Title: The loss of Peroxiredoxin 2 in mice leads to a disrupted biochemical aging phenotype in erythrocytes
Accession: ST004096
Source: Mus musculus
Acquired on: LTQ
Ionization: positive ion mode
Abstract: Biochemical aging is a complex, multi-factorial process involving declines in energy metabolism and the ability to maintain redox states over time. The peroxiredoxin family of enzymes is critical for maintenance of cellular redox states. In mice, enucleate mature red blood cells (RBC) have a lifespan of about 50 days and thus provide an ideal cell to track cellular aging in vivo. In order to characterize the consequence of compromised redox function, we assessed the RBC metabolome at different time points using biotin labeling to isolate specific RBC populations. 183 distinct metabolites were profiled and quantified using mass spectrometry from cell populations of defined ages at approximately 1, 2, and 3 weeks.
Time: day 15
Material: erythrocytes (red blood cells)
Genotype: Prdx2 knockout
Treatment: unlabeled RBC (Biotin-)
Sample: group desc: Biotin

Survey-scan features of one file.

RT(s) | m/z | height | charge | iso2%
38 | 840.4 | 1.7e4 | - | -
38 | 966.2 | 1.5e4 | - | -
38 | 546.0 | 1.5e4 | - | -
38 | 916.4 | 1.5e4 | - | -
38 | 797.3 | 1.4e4 | - | -
38 | 768.5 | 1.3e4 | - | -
38 | 824.4 | 1.2e4 | - | -
38 | 630.6 | 8.8e4 | 1 | -
38 | 814.3 | 7.7e4 | - | -
38 | 444.7 | 7.7e4 | - | -
38 | 714.5 | 7.6e4 | 1 | -
38 | 680.5 | 7.1e4 | 1 | -
38 | 782.4 | 6.3e4 | 1 | -
38 | 542.6 | 6.2e4 | 1 | -
38 | 830.3 | 6.1e4 | 1 | -
38 | 612.4 | 6.1e4 | - | -
38 | 376.6 | 6.0e4 | - | -
38 | 816.3 | 5.9e4 | 1 | 30
38 | 417.4 | 5.1e4 | - | -
38 | 696.4 | 5.1e4 | - | -
38 | 260.9 | 4.9e4 | - | -
38 | 882.4 | 4.7e4 | 1 | -
38 | 648.5 | 4.7e4 | 1 | -
38 | 211.1 | 4.5e4 | - | -
38 | 716.5 | 4.1e4 | 1 | -
38 | 766.5 | 3.5e4 | 1 | -
38 | 800.5 | 3.4e4 | - | -
38 | 850.5 | 3.3e4 | 1 | -
38 | 763.6 | 3.2e4 | - | -
38 | 460.6 | 3.1e4 | - | -
38 | 638.6 | 2.7e4 | 1 | 21
38 | 781.6 | 2.0e4 | - | -
38 | 867.4 | 1.9e4 | 1 | -
38 | 888.3 | 1.8e4 | 1 | -
38 | 560.5 | 1.8e4 | - | -
38 | 644.6 | 1.7e4 | - | -
38 | 650.7 | 1.5e4 | - | -
38 | 656.7 | 1.5e4 | 1 | -
38 | 930.3 | 1.5e4 | - | -
38 | 791.6 | 1.5e4 | 1 | -
38 | 773.4 | 1.5e4 | - | -
38 | 807.7 | 1.4e4 | - | -
38 | 918.5 | 1.2e4 | - | -
38 | 968.4 | 1.2e4 | - | -
38 | 528.6 | 9.0e4 | 1 | -
38 | 596.5 | 8.4e4 | - | -
38 | 310.9 | 8.2e4 | - | -
38 | 428.7 | 8.2e4 | 1 | 16
38 | 798.5 | 7.8e4 | - | -
38 | 546.6 | 7.6e4 | 1 | -
38 | 764.4 | 6.9e4 | - | -
38 | 458.6 | 6.8e4 | - | -
38 | 109.0 | 6.7e4 | - | -
38 | 748.5 | 6.5e4 | 1 | -
38 | 295.0 | 6.3e4 | 1 | -
38 | 564.6 | 5.8e4 | - | -
38 | 544.6 | 5.4e4 | - | -
38 | 614.6 | 5.3e4 | - | -
38 | 511.9 | 4.8e4 | - | -
38 | 613.4 | 4.1e4 | - | -
38 | 654.6 | 3.9e4 | 1 | -
38 | 832.4 | 3.8e4 | - | -
38 | 848.4 | 3.6e4 | - | -
38 | 740.3 | 3.3e4 | - | -
38 | 598.6 | 3.1e4 | - | -
38 | 914.3 | 3.0e4 | - | -
38 | 362.7 | 2.9e4 | - | -
38 | 909.6 | 2.8e4 | - | -
38 | 864.6 | 2.7e4 | 1 | -
38 | 605.7 | 2.5e4 | - | -
38 | 739.4 | 2.4e4 | - | -
38 | 593.9 | 2.4e4 | - | -
38 | 734.3 | 2.3e4 | 1 | -
38 | 784.5 | 2.3e4 | - | -
38 | 873.5 | 2.3e4 | 1 | -
38 | 671.4 | 2.1e4 | - | -
38 | 755.5 | 2.1e4 | - | -
38 | 856.9 | 2.0e4 | - | -
38 | 687.4 | 1.9e4 | - | -
38 | 229.1 | 1.8e4 | - | -
38 | 723.6 | 1.8e4 | - | -
38 | 807.1 | 1.8e4 | - | -
38 | 794.2 | 1.8e4 | - | -
38 | 683.7 | 1.8e4 | - | -
38 | 700.6 | 1.6e4 | 1 | -
38 | 699.6 | 1.6e4 | - | -
38 | 652.5 | 1.5e4 | - | -
38 | 570.3 | 1.4e4 | - | -
38 | 604.4 | 1.3e4 | - | -
38 | 653.5 | 1.1e4 | - | -
38 | 692.5 | 1.1e4 | - | -
38 | 826.4 | 1.1e4 | - | -
38 | 923.8 | 1.0e4 | - | -
39 | 236.2 | 8.4e4 | - | -
39 | 296.9 | 3.9e4 | - | -
39 | 155.0 | 3.6e4 | - | -
39 | 684.4 | 3.5e4 | - | -
39 | 197.1 | 3.3e4 | - | -
39 | 280.9 | 3.2e4 | - | -
39 | 842.8 | 3.0e4 | - | -
39 | 813.6 | 3.0e4 | - | -
39 | 446.7 | 2.9e4 | - | -
39 | 623.6 | 2.8e4 | - | -
39 | 713.8 | 2.8e4 | - | -
39 | 448.7 | 2.5e4 | - | -
39 | 600.7 | 2.4e4 | - | -
39 | 778.4 | 2.4e4 | - | -
39 | 808.4 | 2.4e4 | - | -
39 | 571.5 | 2.4e4 | 1 | -
39 | 516.6 | 2.3e4 | - | -
39 | 625.3 | 2.2e4 | - | -
39 | 555.9 | 2.1e4 | - | -
39 | 686.6 | 2.1e4 | - | -
39 | 752.7 | 2.1e4 | - | -
39 | 621.0 | 2.0e4 | - | -
39 | 622.8 | 2.0e4 | - | -
39 | 704.2 | 1.9e4 | - | -
39 | 627.8 | 1.9e4 | - | -
39 | 868.4 | 1.9e4 | - | -
39 | 570.7 | 1.9e4 | - | -
39 | 754.3 | 1.9e4 | - | -
39 | 590.6 | 1.9e4 | - | -
39 | 561.4 | 1.8e4 | - | -
39 | 299.0 | 1.8e4 | - | -
39 | 532.6 | 1.8e4 | - | -
39 | 836.6 | 1.8e4 | - | -
39 | 880.5 | 1.6e4 | - | -
39 | 602.3 | 1.6e4 | - | -
39 | 518.8 | 1.6e4 | - | -
39 | 802.3 | 1.6e4 | - | -
39 | 796.1 | 1.5e4 | - | -
39 | 616.7 | 1.5e4 | 1 | -
39 | 568.4 | 1.4e4 | - | -
39 | 702.8 | 1.3e4 | - | -
39 | 519.7 | 1.3e4 | - | -
39 | 464.8 | 1.3e4 | - | -
39 | 235.2 | 1.2e4 | - | -
39 | 419.6 | 1.2e4 | - | -
39 | 725.2 | 1.2e4 | - | -
39 | 676.4 | 1.2e4 | - | -
39 | 501.8 | 1.2e4 | - | -
39 | 804.6 | 1.2e4 | - | -
39 | 455.7 | 1.2e4 | - | -
39 | 719.7 | 1.1e4 | - | -
39 | 603.5 | 1.1e4 | - | -
39 | 643.9 | 1.1e4 | - | -
39 | 536.7 | 1.1e4 | - | -
39 | 399.1 | 7.9e4 | 1 | 21
39 | 246.2 | 6.4e4 | - | -
39 | 128.1 | 5.5e4 | - | -
39 | 166.0 | 5.3e4 | - | -
39 | 144.1 | 4.5e4 | - | -
39 | 161.2 | 2.9e4 | - | -
39 | 194.1 | 2.7e4 | - | -
39 | 499.7 | 2.0e4 | - | -
39 | 178.1 | 1.9e4 | - | -
39 | 304.0 | 1.6e4 | - | -
39 | 245.1 | 1.6e4 | - | -
39 | 265.1 | 1.6e4 | - | -
39 | 348.8 | 1.5e4 | - | -
39 | 540.6 | 1.4e4 | - | -
39 | 423.8 | 1.3e4 | - | -
39 | 445.6 | 1.3e4 | - | -
39 | 381.0 | 1.2e4 | - | -
39 | 336.9 | 1.2e4 | - | -
39 | 434.9 | 1.1e4 | - | -
39 | 497.8 | 1.1e4 | - | -
39 | 172.0 | 9.1e4 | - | -
39 | 137.1 | 7.9e4 | - | -
39 | 185.1 | 7.2e4 | - | -
39 | 143.1 | 5.6e4 | - | -
39 | 231.0 | 4.8e4 | - | -
39 | 267.0 | 2.6e4 | - | -
39 | 271.9 | 2.1e4 | - | -
39 | 476.7 | 1.8e4 | - | -
39 | 521.9 | 1.6e4 | - | -
39 | 257.1 | 1.4e4 | - | -
39 | 266.2 | 1.4e4 | - | -
39 | 392.9 | 1.3e4 | - | -
39 | 282.9 | 1.3e4 | - | -
39 | 347.0 | 1.2e4 | - | -
39 | 238.0 | 1.1e4 | - | -
40 | 231.9 | 4.2e4 | - | -
40 | 224.0 | 3.7e4 | - | -
40 | 215.1 | 2.8e4 | - | -
40 | 142.1 | 2.8e4 | - | -
40 | 307.9 | 2.4e4 | - | -
40 | 216.1 | 2.1e4 | - | -
40 | 271.1 | 1.7e4 | - | -
40 | 432.5 | 1.4e4 | - | -
40 | 336.1 | 1.4e4 | - | -
40 | 212.2 | 1.4e4 | - | -
40 | 361.9 | 1.3e4 | - | -
40 | 325.4 | 1.1e4 | - | -
40 | 367.1 | 1.1e4 | - | -
40 | 396.1 | 8.9e4 | - | -
40 | 225.2 | 8.6e4 | - | -
40 | 412.8 | 7.7e4 | 1 | -
40 | 131.0 | 7.7e4 | - | -
40 | 320.9 | 7.5e4 | - | -
